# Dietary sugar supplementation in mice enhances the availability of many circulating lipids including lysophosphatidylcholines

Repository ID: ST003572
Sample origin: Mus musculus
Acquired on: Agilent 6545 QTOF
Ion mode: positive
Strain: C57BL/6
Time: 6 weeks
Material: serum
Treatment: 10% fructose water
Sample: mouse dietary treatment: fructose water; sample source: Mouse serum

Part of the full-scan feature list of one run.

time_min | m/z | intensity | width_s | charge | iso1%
1.74 | 195.1 | 4.9e2 | 11 | - | -
1.74 | 207.1 | 4.9e2 | 5 | - | -
1.75 | 225.1 | 1.2e3 | 7 | - | -
1.75 | 445.6 | 9.1e2 | 13 | - | -
1.75 | 198.2 | 9.0e2 | 4 | - | -
1.75 | 266.2 | 8.4e2 | 6 | - | -
1.75 | 246.2 | 3.9e2 | 8 | - | -
1.75 | 668.0 | 7.1e2 | 17 | 1 | 43
1.75 | 214.2 | 5.0e2 | 5 | - | -
1.75 | 428.3 | 3.5e2 | 6 | - | -
1.76 | 446.0 | 7.6e2 | 18 | - | -
1.76 | 184.2 | 7.4e2 | 6 | - | -
1.76 | 668.5 | 6.8e2 | 11 | - | -
1.76 | 230.2 | 5.4e2 | 4 | - | -
1.76 | 161.1 | 4.3e2 | 8 | - | -
1.77 | 449.1 | 1.3e3 | 6 | 1 | 31
1.77 | 466.2 | 1.0e3 | 6 | - | -
1.77 | 227.2 | 4.4e2 | 10 | - | -
1.78 | 584.4 | 9.8e2 | 8 | - | -
1.79 | 293.2 | 6.3e2 | 3 | - | -
1.79 | 393.1 | 3.0e2 | 5 | - | -
1.80 | 389.6 | 5.5e2 | 6 | - | -
1.80 | 552.3 | 4.0e2 | 5 | - | -
1.80 | 255.1 | 3.9e2 | 4 | - | -
1.80 | 315.2 | 5.4e2 | 3 | - | -
1.80 | 315.2 | 4.0e2 | 10 | - | -
1.82 | 452.2 | 7.0e2 | 7 | - | -
1.82 | 209.2 | 5.9e2 | 14 | - | -
1.82 | 316.2 | 3.8e2 | 6 | - | -
1.82 | 584.9 | 2.6e2 | 5 | - | -
1.83 | 538.3 | 5.9e2 | 6 | - | -
1.83 | 473.1 | 5.1e2 | 8 | - | -
1.83 | 212.2 | 4.8e2 | 5 | - | -
1.84 | 278.2 | 5.5e2 | 17 | - | -
1.84 | 347.2 | 2.6e2 | 2 | - | -
1.85 | 280.3 | 6.4e2 | 21 | - | -
1.85 | 315.3 | 4.8e2 | 4 | - | -
1.85 | 221.2 | 4.4e2 | 8 | - | -
1.85 | 274.2 | 8.3e2 | 6 | - | -
1.85 | 250.2 | 7.6e2 | 4 | - | -
1.85 | 257.2 | 4.7e2 | 4 | - | -
1.86 | 279.2 | 4.9e2 | 4 | - | -
1.87 | 239.2 | 9.1e2 | 5 | - | -
1.87 | 398.3 | 7.9e2 | 7 | 1 | 37
1.87 | 357.2 | 7.6e2 | 6 | - | -
1.87 | 716.4 | 3.4e2 | 7 | - | -
1.88 | 240.2 | 3.5e2 | 2 | - | -
1.88 | 1496.6 | 3.4e2 | 11 | - | -
1.88 | 588.8 | 3.1e2 | 4 | - | -
1.89 | 193.2 | 8.4e2 | 7 | - | -
1.89 | 250.2 | 7.5e2 | 2 | - | -
1.89 | 512.3 | 7.1e2 | 5 | - | -
1.89 | 175.1 | 6.7e2 | 8 | - | -
1.89 | 166.1 | 5.6e2 | 4 | - | -
1.89 | 447.3 | 5.3e2 | 3 | - | -
1.89 | 261.1 | 5.0e2 | 3 | - | -
1.89 | 1452.7 | 3.0e2 | 2 | - | -
1.90 | 748.8 | 1.2e3 | 27 | - | -
1.90 | 373.2 | 8.6e2 | 5 | - | -
1.90 | 368.3 | 1.1e3 | 9 | - | -
1.90 | 244.2 | 4.8e2 | 4 | - | -
1.92 | 163.1 | 1.1e3 | 6 | - | -
1.92 | 425.3 | 9.4e2 | 6 | - | -
1.93 | 446.3 | 1.6e3 | 7 | 1 | 28
1.93 | 351.2 | 9.6e2 | 7 | - | -
1.93 | 246.2 | 9.5e2 | 6 | - | -
1.94 | 391.2 | 4.3e2 | 6 | - | -
1.94 | 264.1 | 4.8e2 | 7 | - | -
1.94 | 566.8 | 2.4e2 | 5 | - | -
1.95 | 811.3 | 1.6e3 | 6 | 1 | 55
1.95 | 508.2 | 1.0e3 | 6 | - | -
1.95 | 477.3 | 7.5e2 | 10 | - | -
1.95 | 445.2 | 6.3e2 | 9 | - | -
1.95 | 533.3 | 5.5e2 | 7 | - | -
1.95 | 623.4 | 4.2e2 | 6 | - | -
1.95 | 527.3 | 3.0e2 | 3 | - | -
1.96 | 514.4 | 6.8e2 | 9 | - | -
1.96 | 622.4 | 5.5e2 | 6 | - | -
1.96 | 231.1 | 4.5e2 | 5 | - | -
1.96 | 219.1 | 4.2e2 | 8 | - | -
1.96 | 848.5 | 3.9e2 | 17 | - | -
1.97 | 505.3 | 1.5e3 | 5 | 1 | 31
1.97 | 219.2 | 5.1e2 | 7 | - | -
1.97 | 177.1 | 4.6e2 | 4 | - | -
1.98 | 159.1 | 1.1e3 | 7 | - | -
1.98 | 223.2 | 5.6e2 | 8 | - | -
1.98 | 157.1 | 5.0e2 | 7 | - | -
1.98 | 241.2 | 3.6e2 | 3 | - | -
1.99 | 203.1 | 9.4e2 | 8 | - | -
1.99 | 185.1 | 7.6e2 | 8 | - | -
1.99 | 407.2 | 6.3e2 | 8 | - | -
1.99 | 535.3 | 6.2e2 | 10 | - | -
1.99 | 173.1 | 3.0e2 | 4 | - | -
1.99 | 411.2 | 7.1e2 | 9 | - | -
2.00 | 513.3 | 5.9e2 | 5 | - | -
2.00 | 418.2 | 4.6e2 | 11 | - | -
2.00 | 462.3 | 3.0e2 | 3 | - | -
2.01 | 588.4 | 2.8e2 | 3 | - | -
2.02 | 446.3 | 1.3e3 | 3 | - | -
2.02 | 189.1 | 6.1e2 | 7 | - | -
2.02 | 535.8 | 4.1e2 | 8 | - | -
2.03 | 456.3 | 8.5e2 | 8 | - | -
2.03 | 760.5 | 3.2e2 | 3 | - | -
2.04 | 513.3 | 7.8e2 | 5 | - | -
2.04 | 579.4 | 5.1e2 | 12 | - | -
2.04 | 309.1 | 9.2e2 | 7 | - | -
2.04 | 557.4 | 5.2e2 | 14 | - | -
2.04 | 601.4 | 4.1e2 | 6 | - | -
2.04 | 921.6 | 4.0e2 | 5 | - | -
2.05 | 469.3 | 7.3e2 | 9 | - | -
2.05 | 327.2 | 4.3e2 | 8 | - | -
2.05 | 469.8 | 4.0e2 | 8 | - | -
2.05 | 1672.6 | 2.5e2 | 4 | - | -
2.06 | 300.2 | 3.9e2 | 2 | - | -
2.06 | 557.9 | 3.8e2 | 2 | - | -
2.06 | 251.1 | 3.4e2 | 3 | - | -
2.07 | 946.8 | 8.6e2 | 199 | - | -
2.07 | 409.3 | 4.9e2 | 6 | - | -
2.07 | 267.2 | 4.3e2 | 5 | - | -
2.07 | 513.8 | 4.2e2 | 11 | - | -
2.07 | 1008.6 | 3.0e2 | 5 | - | -
2.07 | 214.9 | 2.7e2 | 5 | - | -
2.08 | 253.2 | 7.6e2 | 6 | - | -
2.08 | 447.3 | 4.6e2 | 14 | - | -
2.08 | 483.4 | 4.5e2 | 6 | - | -
2.08 | 491.8 | 4.4e2 | 7 | - | -
2.08 | 1254.7 | 3.6e2 | 6 | - | -
2.08 | 572.4 | 3.1e2 | 4 | - | -
2.09 | 386.3 | 8.7e2 | 7 | - | -
2.09 | 920.6 | 5.1e2 | 11 | - | -
2.09 | 964.6 | 3.9e2 | 8 | 1 | 65
2.09 | 876.5 | 8.7e2 | 8 | 1 | 50
2.09 | 491.3 | 7.6e2 | 11 | - | -
2.09 | 566.8 | 3.3e2 | 10 | - | -
2.09 | 668.5 | 3.1e2 | 3 | - | -
2.10 | 258.2 | 4.9e2 | 5 | - | -
2.10 | 303.2 | 3.3e2 | 5 | - | -
2.11 | 247.2 | 7.1e2 | 4 | - | -
2.12 | 788.5 | 1.4e3 | 10 | - | -
2.12 | 832.5 | 1.2e3 | 9 | 1 | 55
2.12 | 572.4 | 4.1e2 | 12 | - | -
2.13 | 745.5 | 7.3e2 | 10 | - | -
2.14 | 401.2 | 3.4e2 | 6 | - | -
2.14 | 237.2 | 3.9e2 | 7 | - | -
2.15 | 789.5 | 6.0e2 | 9 | - | -
2.15 | 357.2 | 5.1e2 | 7 | - | -
2.17 | 368.3 | 5.0e2 | 9 | - | -
2.17 | 157.1 | 4.7e2 | 7 | - | -
2.17 | 588.8 | 2.8e2 | 4 | - | -
2.18 | 701.4 | 6.5e2 | 9 | - | -
2.18 | 255.2 | 5.0e2 | 7 | - | -
2.18 | 385.2 | 4.0e2 | 7 | - | -
2.19 | 560.4 | 3.8e2 | 5 | - | -
2.19 | 440.3 | 3.6e2 | 6 | - | -
2.19 | 237.2 | 6.0e2 | 8 | - | -
2.21 | 230.2 | 4.0e2 | 2 | - | -
2.21 | 1452.7 | 3.9e2 | 13 | - | -
2.22 | 744.5 | 1.4e3 | 11 | - | -
2.22 | 656.4 | 1.4e3 | 9 | 1 | 38
2.22 | 514.4 | 8.2e2 | 7 | 1 | 32
2.22 | 630.4 | 3.9e2 | 6 | - | -
2.22 | 804.5 | 3.5e2 | 11 | - | -
2.23 | 700.4 | 1.6e3 | 9 | - | -
2.23 | 244.3 | 1.1e3 | 6 | - | -
2.23 | 848.5 | 3.1e2 | 4 | - | -
2.24 | 172.2 | 1.2e3 | 6 | - | -
2.24 | 902.8 | 6.1e2 | 136 | - | -
2.24 | 588.8 | 3.1e2 | 8 | - | -
2.24 | 612.4 | 1.2e3 | 8 | - | -
2.24 | 716.4 | 3.3e2 | 3 | - | -
2.25 | 484.3 | 1.7e3 | 6 | 1 | 24
2.25 | 415.2 | 8.6e2 | 7 | - | -
2.25 | 1298.7 | 6.3e2 | 119 | - | -
2.25 | 502.3 | 6.3e2 | 8 | - | -
2.26 | 725.0 | 8.1e2 | 11 | - | -
2.26 | 389.3 | 5.0e2 | 10 | - | -
2.26 | 445.6 | 4.8e2 | 28 | - | -
2.26 | 317.2 | 4.3e2 | 7 | - | -
2.26 | 412.9 | 3.8e2 | 17 | - | -
2.26 | 515.4 | 2.8e2 | 5 | - | -
2.27 | 269.2 | 9.2e2 | 8 | - | -
2.27 | 704.9 | 5.6e2 | 151 | - | -
2.27 | 668.0 | 4.6e2 | 21 | - | -
2.27 | 613.4 | 4.2e2 | 6 | - | -
2.27 | 528.4 | 3.4e2 | 6 | - | -
2.28 | 760.5 | 3.6e2 | 10 | - | -
2.29 | 568.3 | 8.0e2 | 8 | - | -
2.29 | 524.3 | 4.8e2 | 8 | - | -
2.30 | 171.1 | 3.9e2 | 4 | - | -
2.31 | 484.0 | 4.9e2 | 14 | - | -
2.31 | 499.8 | 3.5e2 | 6 | - | -
2.31 | 251.2 | 3.3e2 | 3 | - | -
2.33 | 272.3 | 1.6e3 | 2 | - | -
2.33 | 344.3 | 1.3e3 | 2 | - | -
2.33 | 499.3 | 9.5e2 | 6 | - | -
2.33 | 483.6 | 8.1e2 | 13 | - | -
2.33 | 668.5 | 4.8e2 | 5 | - | -
2.33 | 288.3 | 3.9e2 | 8 | - | -
2.33 | 968.8 | 5.8e2 | 16 | - | -
2.34 | 267.2 | 7.1e2 | 8 | - | -
2.34 | 725.5 | 5.1e2 | 12 | - | -
2.34 | 996.6 | 5.1e2 | 7 | 1 | 59
2.34 | 242.9 | 3.9e2 | 26 | - | -
2.34 | 716.4 | 3.0e2 | 5 | - | -
2.35 | 498.8 | 1.7e3 | 5 | - | -
2.35 | 748.8 | 1.3e3 | 74 | - | -
2.35 | 804.5 | 3.5e2 | 4 | - | -
2.36 | 302.2 | 1.2e3 | 6 | - | -
2.36 | 254.3 | 6.3e2 | 8 | - | -
2.37 | 285.2 | 5.2e2 | 5 | - | -
2.38 | 268.1 | 6.5e2 | 7 | - | -
2.38 | 390.9 | 3.9e2 | 15 | - | -
2.38 | 480.3 | 3.3e2 | 7 | - | -
2.39 | 668.5 | 3.4e2 | 3 | - | -
2.40 | 572.4 | 4.7e2 | 8 | - | -
2.41 | 550.3 | 3.0e2 | 4 | - | -
2.42 | 463.2 | 5.3e2 | 8 | - | -
2.42 | 335.2 | 3.8e2 | 11 | - | -
2.42 | 588.8 | 2.5e2 | 4 | - | -
2.43 | 320.3 | 1.6e3 | 9 | - | -
2.43 | 616.5 | 1.4e3 | 11 | - | -
2.43 | 410.2 | 7.0e2 | 7 | - | -
2.43 | 256.3 | 4.8e2 | 9 | - | -
2.44 | 370.2 | 4.1e2 | 7 | - | -
2.46 | 313.2 | 1.2e3 | 9 | - | -
2.46 | 431.2 | 8.3e2 | 8 | - | -
2.46 | 617.5 | 5.8e2 | 12 | - | -
2.47 | 357.2 | 4.2e2 | 2 | - | -
2.47 | 321.3 | 4.1e2 | 8 | - | -
2.47 | 848.5 | 3.2e2 | 12 | - | -
2.48 | 542.4 | 8.8e2 | 9 | - | -
2.48 | 394.3 | 6.0e2 | 6 | - | -
2.48 | 470.3 | 4.0e2 | 6 | - | -
2.48 | 456.3 | 1.4e3 | 7 | 1 | 30
2.48 | 369.2 | 1.1e3 | 8 | - | -
2.48 | 331.1 | 7.9e2 | 7 | - | -
2.48 | 404.2 | 4.8e2 | 6 | - | -
2.48 | 269.2 | 4.7e2 | 9 | - | -
2.48 | 395.1 | 4.5e2 | 4 | - | -
2.50 | 291.2 | 3.7e2 | 5 | - | -
2.51 | 444.3 | 4.0e2 | 7 | - | -
2.51 | 543.4 | 3.1e2 | 9 | - | -
2.52 | 357.2 | 7.1e2 | 2 | - | -
2.52 | 386.2 | 4.8e2 | 6 | - | -
2.52 | 458.3 | 3.1e2 | 7 | - | -
2.53 | 393.8 | 8.6e2 | 7 | - | -
2.53 | 394.8 | 5.2e2 | 6 | - | -
2.53 | 394.3 | 6.1e2 | 3 | - | -
2.53 | 390.9 | 4.5e2 | 5 | - | -
2.53 | 788.5 | 2.7e2 | 5 | - | -
2.54 | 297.2 | 8.8e2 | 14 | - | -
2.54 | 786.5 | 5.4e2 | 5 | - | -
2.55 | 1276.7 | 5.8e2 | 128 | - | -
2.55 | 335.2 | 4.9e2 | 8 | - | -
2.56 | 1122.7 | 8.6e2 | 146 | - | -
2.56 | 323.1 | 5.5e2 | 7 | - | -
2.56 | 446.0 | 3.9e2 | 2 | - | -
2.57 | 251.1 | 6.9e2 | 6 | - | -
2.57 | 410.2 | 3.1e2 | 4 | - | -
2.57 | 1452.7 | 2.9e2 | 5 | - | -
2.58 | 473.4 | 9.4e2 | 7 | - | -
2.58 | 251.2 | 8.7e2 | 7 | - | -
2.58 | 279.2 | 6.2e2 | 17 | - | -
2.58 | 256.3 | 4.5e2 | 10 | - | -
2.58 | 1254.7 | 3.5e2 | 5 | - | -
2.58 | 305.3 | 6.4e2 | 9 | - | -
2.59 | 295.2 | 7.9e2 | 12 | - | -
2.59 | 237.2 | 4.2e2 | 5 | - | -
2.60 | 405.1 | 4.4e2 | 5 | - | -
2.61 | 487.4 | 1.3e3 | 8 | 1 | 35
2.61 | 716.4 | 2.8e2 | 4 | - | -
2.61 | 1672.6 | 2.7e2 | 4 | - | -
2.62 | 1496.6 | 3.8e2 | 64 | - | -
2.64 | 219.1 | 7.2e2 | 23 | - | -
2.64 | 440.9 | 4.6e2 | 96 | - | -
2.66 | 726.8 | 1.2e3 | 175 | - | -
2.67 | 414.3 | 5.3e2 | 11 | - | -
2.68 | 630.4 | 2.4e2 | 3 | - | -
2.70 | 1452.7 | 3.1e2 | 7 | - | -
2.70 | 447.2 | 3.0e2 | 6 | - | -
2.72 | 534.3 | 3.7e2 | 4 | - | -
2.72 | 412.9 | 3.6e2 | 7 | - | -
2.72 | 674.5 | 1.1e3 | 8 | 1 | 35
2.72 | 249.1 | 3.8e2 | 9 | - | -
2.73 | 335.2 | 3.2e2 | 12 | - | -
2.73 | 484.4 | 2.9e2 | 4 | - | -
2.73 | 764.8 | 2.7e2 | 5 | - | -
2.74 | 390.9 | 3.9e2 | 4 | - | -
2.75 | 804.5 | 3.0e2 | 12 | - | -
2.76 | 880.8 | 3.0e2 | 17 | - | -
2.77 | 600.4 | 7.4e2 | 8 | - | -
2.77 | 391.2 | 4.3e2 | 4 | - | -
2.77 | 386.2 | 7.0e2 | 7 | - | -
2.77 | 572.4 | 3.2e2 | 8 | - | -
2.78 | 313.1 | 8.2e2 | 7 | - | -
2.78 | 413.2 | 4.4e2 | 7 | - | -
2.79 | 396.3 | 5.3e2 | 9 | - | -
2.80 | 220.2 | 4.2e2 | 6 | - | -
2.82 | 323.1 | 9.4e2 | 6 | - | -
2.82 | 299.2 | 3.5e2 | 6 | - | -
2.82 | 410.2 | 5.2e2 | 5 | - | -
2.84 | 242.9 | 4.1e2 | 3 | - | -
2.84 | 1452.7 | 3.5e2 | 13 | - | -
2.84 | 528.4 | 3.1e2 | 6 | - | -
2.85 | 251.1 | 1.1e3 | 5 | - | -
2.85 | 760.5 | 3.8e2 | 12 | - | -
2.85 | 675.4 | 3.0e2 | 4 | - | -
2.87 | 412.9 | 3.3e2 | 24 | - | -
2.88 | 492.3 | 3.7e2 | 6 | - | -
2.88 | 848.5 | 3.3e2 | 3 | - | -
2.89 | 924.8 | 1.1e3 | 94 | - | -
2.89 | 302.3 | 7.8e2 | 8 | - | -
2.89 | 277.2 | 5.7e2 | 26 | - | -
2.89 | 675.9 | 3.2e2 | 4 | - | -
2.90 | 286.3 | 3.3e2 | 4 | - | -
2.91 | 184.1 | 2.9e2 | 3 | - | -
2.91 | 278.2 | 7.1e2 | 7 | - | -
2.91 | 522.2 | 5.0e2 | 9 | - | -
2.92 | 588.8 | 2.9e2 | 4 | - | -
2.93 | 1342.7 | 2.9e2 | 6 | - | -
2.94 | 631.4 | 7.2e2 | 10 | - | -
2.94 | 592.3 | 6.0e2 | 9 | - | -
2.94 | 606.3 | 2.9e2 | 6 | - | -
2.95 | 609.4 | 9.2e2 | 8 | - | -
2.95 | 647.9 | 2.8e2 | 3 | - | -
2.96 | 653.4 | 5.8e2 | 11 | - | -
2.96 | 1474.7 | 4.5e2 | 75 | - | -
2.96 | 653.9 | 3.6e2 | 10 | - | -
2.96 | 449.1 | 7.9e2 | 8 | - | -
2.96 | 256.3 | 4.5e2 | 14 | - | -
2.96 | 669.5 | 4.4e2 | 4 | - | -
2.97 | 631.9 | 5.2e2 | 10 | - | -
2.98 | 587.4 | 9.3e2 | 11 | 1 | 37
2.99 | 528.9 | 8.5e2 | 73 | - | -
2.99 | 647.4 | 5.7e2 | 6 | - | -
3.00 | 566.3 | 8.1e2 | 7 | - | -
3.00 | 387.2 | 4.3e2 | 8 | - | -
3.01 | 625.4 | 5.2e2 | 8 | - | -
3.01 | 848.5 | 3.1e2 | 4 | - | -
3.02 | 565.4 | 1.1e3 | 12 | - | -
3.02 | 603.4 | 4.7e2 | 9 | - | -
3.03 | 487.4 | 1.3e3 | 8 | 1 | 38
3.03 | 609.9 | 6.5e2 | 11 | - | -
3.03 | 732.5 | 5.5e2 | 13 | - | -
3.04 | 587.9 | 6.4e2 | 12 | - | -
3.04 | 468.3 | 4.4e2 | 7 | - | -
3.05 | 544.3 | 1.1e3 | 8 | - | -
3.05 | 515.4 | 1.1e3 | 8 | 1 | 47
3.05 | 502.4 | 8.2e2 | 12 | - | -
3.05 | 565.9 | 6.4e2 | 13 | - | -
3.05 | 603.9 | 3.8e2 | 6 | - | -
3.07 | 1112.7 | 2.9e2 | 8 | - | -
3.08 | 658.5 | 5.7e2 | 11 | - | -
3.09 | 581.4 | 5.6e2 | 9 | - | -
3.10 | 264.2 | 1.3e3 | 5 | - | -
3.10 | 543.8 | 8.6e2 | 10 | - | -
3.10 | 219.2 | 5.7e2 | 5 | - | -
3.10 | 581.9 | 4.5e2 | 7 | - | -
3.10 | 245.2 | 3.5e2 | 5 | - | -
3.10 | 258.3 | 2.8e2 | 4 | - | -
3.10 | 288.3 | 2.7e2 | 3 | - | -
3.11 | 521.3 | 1.2e3 | 11 | - | -
3.11 | 487.4 | 1.1e3 | 5 | - | -
3.11 | 399.2 | 1.0e3 | 7 | - | -
3.11 | 515.4 | 1.0e3 | 6 | - | -
3.11 | 1024.6 | 8.4e2 | 10 | - | -
3.11 | 336.2 | 6.3e2 | 4 | - | -
3.11 | 416.2 | 2.8e2 | 2 | - | -
3.11 | 334.2 | 1.2e3 | 5 | - | -
3.11 | 559.9 | 4.4e2 | 8 | - | -
3.11 | 566.8 | 3.6e2 | 12 | - | -
3.12 | 486.3 | 1.2e3 | 7 | - | -
3.12 | 559.4 | 8.4e2 | 7 | - | -
3.12 | 572.4 | 2.9e2 | 6 | - | -
3.13 | 640.4 | 7.4e2 | 10 | - | -
3.14 | 980.6 | 8.8e2 | 11 | - | -
3.14 | 500.3 | 8.7e2 | 8 | - | -
3.14 | 640.9 | 7.0e2 | 8 | - | -
3.14 | 537.9 | 5.9e2 | 8 | - | -
3.14 | 1068.6 | 5.2e2 | 12 | - | -
3.14 | 522.3 | 3.0e2 | 4 | - | -
3.15 | 521.8 | 7.6e2 | 10 | - | -
3.15 | 499.8 | 6.4e2 | 9 | - | -
3.16 | 537.4 | 6.7e2 | 11 | - | -
3.16 | 477.8 | 4.9e2 | 10 | - | -
3.16 | 1144.7 | 5.6e2 | 126 | - | -
3.16 | 269.3 | 3.4e2 | 3 | - | -
3.17 | 499.3 | 1.1e3 | 12 | - | -
3.17 | 968.7 | 5.4e2 | 5 | - | -
3.18 | 268.3 | 8.1e2 | 6 | - | -
3.18 | 981.6 | 6.1e2 | 9 | - | -
3.18 | 1025.6 | 4.0e2 | 9 | - | -
3.20 | 515.9 | 3.5e2 | 7 | - | -
3.21 | 371.3 | 1.6e3 | 2 | 1 | 27
3.21 | 493.9 | 4.6e2 | 8 | - | -
3.21 | 936.6 | 1.3e3 | 11 | 1 | 58
3.21 | 477.3 | 7.7e2 | 14 | - | -
3.22 | 471.3 | 6.4e2 | 10 | - | -
3.25 | 567.4 | 7.1e2 | 7 | - | -
3.25 | 592.3 | 3.3e2 | 7 | - | -
